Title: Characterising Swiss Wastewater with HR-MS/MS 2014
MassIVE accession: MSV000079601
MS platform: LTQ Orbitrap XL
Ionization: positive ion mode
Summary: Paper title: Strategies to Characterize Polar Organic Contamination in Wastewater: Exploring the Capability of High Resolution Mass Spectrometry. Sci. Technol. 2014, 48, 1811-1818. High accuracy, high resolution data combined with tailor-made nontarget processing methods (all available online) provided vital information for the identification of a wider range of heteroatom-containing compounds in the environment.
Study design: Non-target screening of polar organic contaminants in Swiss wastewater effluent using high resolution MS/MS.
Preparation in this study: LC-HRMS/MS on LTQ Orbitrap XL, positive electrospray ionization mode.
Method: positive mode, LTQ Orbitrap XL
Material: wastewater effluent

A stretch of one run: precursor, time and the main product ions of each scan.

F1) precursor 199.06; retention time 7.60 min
ProductMz	70.93	71.89	73.66	80.77	84.98	87.04	96.92	108.91	113.03	125.01	126.18	127.99	134.77	138.97	140.03	153.00	163.07	166.97	168.84	170.99	181.10	182.08
rel_int	4	100	5	8	5	12	7	5	5	22	8	31	34	15	7	14	12	53	11	13	67	29

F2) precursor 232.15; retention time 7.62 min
ProductMz	90.92	107.77	119.15	119.99	145.90	147.90	160.07	174.07	175.10	175.88	177.05	178.04	180.10	188.02	190.01	192.16	192.94	201.98	206.08	216.03	216.86	224.67
rel_int	7	8	14	15	37	83	40	13	51	32	12	10	12	37	7	8	9	68	94	51	100	12

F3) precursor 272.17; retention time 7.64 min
ProductMz	128.16	159.84	169.01	170.99	173.07	173.88	183.02	183.98	184.88	186.89	198.94	201.05	214.18	225.13	226.92	228.00	230.09	240.03	240.92	244.04	254.11	254.97
rel_int	10	7	7	10	56	7	6	6	8	7	100	17	11	6	7	11	18	18	24	10	97	37

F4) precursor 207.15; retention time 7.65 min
ProductMz	71.81	88.84	106.07	118.97	129.03	131.84	132.96	136.92	144.98	146.97	149.12	150.94	160.84	162.07	162.85	164.05	165.02	174.95	179.07	188.95	189.92
rel_int	35	46	6	18	41	7	63	14	26	16	7	100	12	8	6	4	30	35	12	63	77

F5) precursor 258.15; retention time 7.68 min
ProductMz	85.84	202.01	218.04	227.98	241.97	243.07
rel_int	7	12	100	5	52	11

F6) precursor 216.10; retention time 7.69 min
ProductMz	95.97	104.88	170.15	171.11	173.88	184.01	187.96	198.07	198.90
rel_int	7	6	7	6	100	29	6	40	22

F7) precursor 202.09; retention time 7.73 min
ProductMz	95.84	124.06	131.86	145.89	167.01	169.96	174.06	184.06	184.93	187.10
rel_int	4	18	11	100	7	18	15	25	46	7

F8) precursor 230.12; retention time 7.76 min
ProductMz	105.03	173.92	188.02	201.94	211.99	212.91
rel_int	7	100	8	36	32	18

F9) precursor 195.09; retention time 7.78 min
ProductMz	88.93	109.96	120.95	132.96	135.10	137.90	149.04	159.10	162.93	167.01	176.89	178.15
rel_int	8	4	8	8	7	100	7	9	18	9	35	10

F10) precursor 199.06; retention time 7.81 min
ProductMz	71.91	74.12	96.88	113.03	121.02	127.86	134.94	140.01	141.06	142.78	152.05	163.06	166.24	166.98	168.46	171.09	180.93	182.05
rel_int	100	6	9	8	9	33	30	5	10	5	7	13	5	63	5	6	73	18

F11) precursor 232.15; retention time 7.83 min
ProductMz	92.90	119.11	120.00	133.97	145.89	147.05	147.96	159.11	160.12	163.98	173.98	175.02	175.99	187.99	190.12	193.02	201.94	205.95	216.02	217.03
rel_int	30	6	9	6	43	4	53	7	47	9	6	34	21	34	9	12	27	46	47	100

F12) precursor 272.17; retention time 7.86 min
ProductMz	85.81	97.98	170.93	187.13	189.02	198.98	200.13	200.91	202.10	214.00	216.21	225.95	227.10	230.00	237.00	240.12	240.96	242.93	244.06	249.15	254.10	254.93
rel_int	6	5	5	16	9	62	5	7	6	9	6	5	8	20	9	10	14	5	8	6	100	58

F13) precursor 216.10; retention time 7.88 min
ProductMz	132.90	146.11	147.79	151.96	156.99	171.00	173.90	180.02	183.98	187.13	188.13	198.05	198.86
rel_int	5	5	5	7	5	10	100	4	7	6	7	31	31

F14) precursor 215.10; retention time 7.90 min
ProductMz	71.87	101.97	105.83	114.85	130.99	144.99	151.00	155.00	156.23	157.01	159.08	170.93	173.01	179.04	179.95	183.01	185.97	186.97	188.02	196.97	198.01	199.78
rel_int	9	8	56	6	7	6	67	10	5	7	10	13	6	24	7	25	19	72	6	77	100	6

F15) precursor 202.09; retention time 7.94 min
ProductMz	95.05	101.93	123.94	131.92	145.88	166.99	169.97	173.91	184.14	184.95	187.00
rel_int	4	7	8	8	100	4	14	19	14	40	7

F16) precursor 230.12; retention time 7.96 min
ProductMz	145.03	173.88	188.00	197.91	201.93	212.06	212.96
rel_int	8	100	17	7	34	23	22

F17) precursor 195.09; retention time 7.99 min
ProductMz	89.02	125.11	133.09	134.97	136.03	137.99	149.08	153.18	158.98	162.89	167.00	176.94	177.90
rel_int	9	5	8	7	8	100	5	8	5	13	10	29	10

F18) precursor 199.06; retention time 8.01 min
ProductMz	71.86	73.91	100.06	108.83	125.98	128.03	135.00	139.00	141.12	155.18	163.10	164.11	167.05	169.33	171.11	180.97
rel_int	100	16	6	6	25	16	13	8	5	7	11	8	44	4	13	60

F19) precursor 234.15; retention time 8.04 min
ProductMz	93.05	119.03	145.90	147.02	147.96	151.11	157.95	160.09	163.97	175.13	175.96	177.97	188.06	188.93	202.05	206.01	215.99	216.92
rel_int	11	5	22	6	34	4	5	14	5	20	12	4	17	4	4	31	22	100

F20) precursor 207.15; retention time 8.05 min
ProductMz	71.93	88.93	119.07	120.97	128.98	132.00	132.99	136.88	145.00	150.93	164.98	171.10	174.89	177.01	179.01	188.94	189.99
rel_int	24	35	4	5	13	5	44	6	38	100	26	4	23	6	10	80	16

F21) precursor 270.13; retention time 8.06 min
ProductMz	85.92	112.04	134.01	159.06	168.84	170.98	172.94	181.03	184.85	187.16	193.07	198.91	203.94	215.88	225.82	230.04	236.30	237.08	239.99	241.91	254.06	255.03
rel_int	8	7	5	6	6	14	9	13	6	9	6	89	12	11	10	14	6	9	35	7	100	79

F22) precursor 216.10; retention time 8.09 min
ProductMz	173.92	180.99	187.93	197.99	198.99
rel_int	100	5	5	18	29

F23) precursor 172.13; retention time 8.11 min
ProductMz	88.90	89.89	125.99	127.89	139.77	144.01	154.02	154.95
rel_int	19	14	7	12	28	7	21	100

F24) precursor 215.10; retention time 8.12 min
ProductMz	72.01	84.00	94.94	97.12	102.01	102.96	105.87	108.09	130.91	145.00	150.94	157.91	158.91	169.01	170.90	173.16	182.92	185.89	187.04	188.06	196.90	197.96
rel_int	12	7	11	7	11	11	68	9	21	16	100	10	20	15	8	9	20	22	94	51	46	49

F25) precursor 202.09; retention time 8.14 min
ProductMz	124.13	131.98	141.98	145.87	169.88	173.92	184.11	184.94
rel_int	11	8	21	100	14	10	7	24

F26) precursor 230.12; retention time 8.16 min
ProductMz	173.93	184.15	187.99	197.85	202.09	212.02	212.94
rel_int	100	5	8	6	37	24	27

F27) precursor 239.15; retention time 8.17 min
ProductMz	71.93	182.00	193.15	195.00	197.05	207.09	220.18	221.05	222.12	223.89
rel_int	8	100	7	48	5	37	6	25	65	15

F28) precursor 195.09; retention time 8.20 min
ProductMz	89.07	132.83	135.05	136.00	137.90	162.93	167.09	176.88	178.00
rel_int	7	6	7	6	100	11	4	16	7

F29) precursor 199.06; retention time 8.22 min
ProductMz	71.87	73.85	99.93	124.97	126.03	134.93	155.95	157.06	163.10	166.97	171.03	180.99	182.04
rel_int	43	10	8	31	100	14	4	4	8	13	10	18	6

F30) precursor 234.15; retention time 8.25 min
ProductMz	107.91	118.94	122.08	135.95	146.06	147.03	147.92	158.12	160.02	174.11	174.93	175.88	176.42	178.05	188.13	191.94	192.84	193.40	202.08	206.04	216.13	216.91
rel_int	5	5	6	41	30	6	69	7	18	6	38	18	7	8	15	7	7	9	7	53	15	100

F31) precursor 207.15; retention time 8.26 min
ProductMz	71.84	88.98	128.93	132.89	137.04	144.91	150.90	161.08	165.05	174.86	178.88	188.91	189.90
rel_int	11	15	7	21	5	14	30	5	8	5	4	100	6

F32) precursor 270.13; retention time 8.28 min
ProductMz	97.98	111.89	128.03	129.09	133.04	138.02	146.99	149.82	170.93	187.00	188.08	193.03	199.00	214.11	227.08	229.98	240.05	240.84	244.03	254.00	254.66	255.17
rel_int	7	22	13	10	17	10	6	5	21	35	11	9	100	65	7	6	32	6	6	98	18	71

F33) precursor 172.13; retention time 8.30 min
ProductMz	72.03	89.02	90.03	126.07	126.99	127.91	139.90	143.98	153.99	154.95
rel_int	5	22	20	9	6	11	37	7	24	100

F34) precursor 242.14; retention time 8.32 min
ProductMz	157.93	162.94	185.92	196.04	197.99	199.13	199.96	210.03	212.09	213.96	224.07	224.94
rel_int	17	4	100	9	70	4	53	11	4	4	16	26

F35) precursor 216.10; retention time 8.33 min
ProductMz	173.98	175.00	187.97	198.04	199.05	200.90
rel_int	100	8	6	12	12	10

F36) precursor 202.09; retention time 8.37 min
ProductMz	89.93	97.93	123.87	128.04	128.90	131.91	141.89	145.91	157.05	170.03	174.05	184.02	184.85
rel_int	8	11	14	5	4	10	21	100	8	9	26	8	16

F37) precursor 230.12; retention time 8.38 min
ProductMz	111.22	144.07	145.01	173.89	188.04	197.93	202.06	211.99	213.12
rel_int	4	5	10	100	7	8	29	13	22

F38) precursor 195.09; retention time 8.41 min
ProductMz	88.95	133.03	134.91	135.82	137.46	137.98	153.15	162.97	176.94	178.17
rel_int	4	22	6	8	7	100	5	19	21	12

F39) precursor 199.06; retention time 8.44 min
ProductMz	98.10	125.09	125.10	126.09	126.10
rel_int	12	30	10	100	39

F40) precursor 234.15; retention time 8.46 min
ProductMz	98.97	119.00	135.97	146.10	147.98	148.98	158.11	160.03	160.89	164.07	173.97	174.99	175.54	176.07	188.04	191.87	193.06	202.06	205.00	206.14	215.98	217.02
rel_int	12	9	38	58	100	10	11	53	11	14	11	47	11	47	75	11	9	15	10	51	37	73

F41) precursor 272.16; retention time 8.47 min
ProductMz	85.99	98.08	111.96	127.98	133.00	156.98	171.01	172.96	186.86	199.01	201.01	204.09	214.09	227.96	230.01	236.89	240.00	244.05	253.01	253.99	254.97
rel_int	8	10	26	5	4	5	13	4	17	83	4	5	16	6	18	5	11	6	4	100	16

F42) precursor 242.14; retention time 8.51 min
ProductMz	158.03	185.94	193.10	197.96	199.99	209.99	212.03	213.96	224.08	225.06
rel_int	12	100	5	62	45	25	11	10	23	24

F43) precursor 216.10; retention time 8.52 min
ProductMz	152.06	171.12	173.90	188.07	198.02	198.88	201.08
rel_int	5	8	100	7	16	23	16

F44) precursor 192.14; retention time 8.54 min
ProductMz	58.95	118.88	159.87	173.97	174.86
rel_int	5	100	20	25	28

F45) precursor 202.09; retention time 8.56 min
ProductMz	72.08	89.90	102.04	123.96	129.05	131.95	141.89	145.88	152.04	157.09	166.00	170.01	174.04	183.94	184.91
rel_int	4	10	5	14	5	11	6	100	5	6	5	14	20	17	21

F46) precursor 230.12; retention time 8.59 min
ProductMz	145.02	173.92	187.90	197.92	201.96	212.17	213.02
rel_int	11	100	16	5	26	17	23

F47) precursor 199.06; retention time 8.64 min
ProductMz	98.10	125.09	125.10	126.09	126.10
rel_int	11	32	11	100	40

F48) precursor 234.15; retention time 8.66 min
ProductMz	119.98	134.05	146.01	148.01	159.99	172.14	174.95	176.07	188.05	191.08	205.95	216.00	217.00
rel_int	5	5	15	40	7	6	19	11	20	5	19	11	100

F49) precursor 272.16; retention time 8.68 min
ProductMz	86.09	98.00	127.97	128.92	157.95	170.97	172.87	184.99	186.97	188.16	192.34	198.94	211.07	212.14	212.96	214.04	216.20	230.19	240.02	243.87	254.03	255.07
rel_int	11	10	10	5	5	19	6	5	14	9	6	100	12	5	9	22	4	6	13	6	94	72

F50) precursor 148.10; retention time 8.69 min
ProductMz	59.97	72.88	77.03	103.77	104.97	107.11	115.84	117.08	117.96	119.92	122.87	131.95	133.09
rel_int	9	8	32	9	49	8	24	16	11	16	14	25	100

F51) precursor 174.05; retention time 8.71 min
ProductMz	117.88	131.92	141.88	145.09	145.99	156.96	158.99
rel_int	21	100	15	8	15	16	15

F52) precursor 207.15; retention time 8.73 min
ProductMz	71.94	88.96	133.01	145.02	150.97	164.97	188.99
rel_int	5	8	16	5	14	5	100

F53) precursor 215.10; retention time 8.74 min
ProductMz	77.89	78.94	79.93	101.84	106.00	110.85	114.82	135.98	150.93	158.99	162.06	164.60	168.87	170.92	172.01	173.01	180.04	182.87	185.98	187.01	196.96	198.03
rel_int	93	52	41	9	33	4	8	6	70	5	18	5	4	5	19	100	11	21	12	40	27	36

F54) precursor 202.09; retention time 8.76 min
ProductMz	123.92	131.78	145.90	169.94	173.90	183.97	184.90
rel_int	13	10	100	13	7	11	18

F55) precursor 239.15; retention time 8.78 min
ProductMz	71.97	163.02	169.07	170.90	179.11	182.00	192.98	195.08	196.38	197.01	206.93	220.94	222.04
rel_int	7	34	4	10	5	100	9	30	4	6	28	20	22

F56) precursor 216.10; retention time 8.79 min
ProductMz	97.96	103.96	107.03	109.98	130.99	134.94	138.07	171.05	173.89	180.98	187.92	189.00	198.11	198.99
rel_int	14	4	4	5	4	4	38	5	100	9	6	5	22	21

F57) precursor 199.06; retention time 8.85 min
ProductMz	52.69	53.35	56.81	78.57	81.45	86.38	87.28	95.96	98.10	105.80	125.09	125.10	126.09	126.10	143.32	143.66	154.42	169.46	199.08
rel_int	6	5	6	7	6	6	6	5	10	6	31	12	100	34	6	6	8	6	7

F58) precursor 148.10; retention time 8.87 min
ProductMz	74.92	76.99	86.88	95.04	104.99	107.03	115.14	117.07	117.79	119.96	122.93	132.03	132.99	133.79
rel_int	15	11	8	10	16	25	8	12	26	6	9	100	74	9

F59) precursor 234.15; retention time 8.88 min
ProductMz	98.93	107.89	119.06	119.93	145.94	146.95	148.02	158.09	159.01	160.04	163.87	173.96	175.04	176.04	188.14	200.04	201.96	205.26	205.97	216.08	216.98
rel_int	5	6	6	11	19	9	61	8	8	36	12	7	29	26	16	6	10	14	23	20	100

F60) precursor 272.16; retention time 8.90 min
ProductMz	109.78	116.91	154.14	159.02	160.04	170.98	186.20	186.87	196.91	199.04	211.10	212.14	213.14	214.11	229.10	230.21	240.12	244.17	253.95	255.05	257.08	263.25
rel_int	4	4	5	6	4	12	10	19	12	79	15	8	35	5	9	5	30	22	100	19	8	5

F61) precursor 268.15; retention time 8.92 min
ProductMz	208.98	223.09	225.99	236.05	249.97	251.12
rel_int	5	9	27	100	26	19

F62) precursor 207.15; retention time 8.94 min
ProductMz	71.96	88.95	100.86	132.88	144.98	147.03	150.98	164.96	174.82	189.07	190.00
rel_int	14	21	4	100	17	4	35	12	13	37	6

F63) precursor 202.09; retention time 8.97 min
ProductMz	123.93	131.88	145.97	156.96	170.02	174.03	184.14	184.92	186.93
rel_int	24	7	100	4	14	10	7	32	16
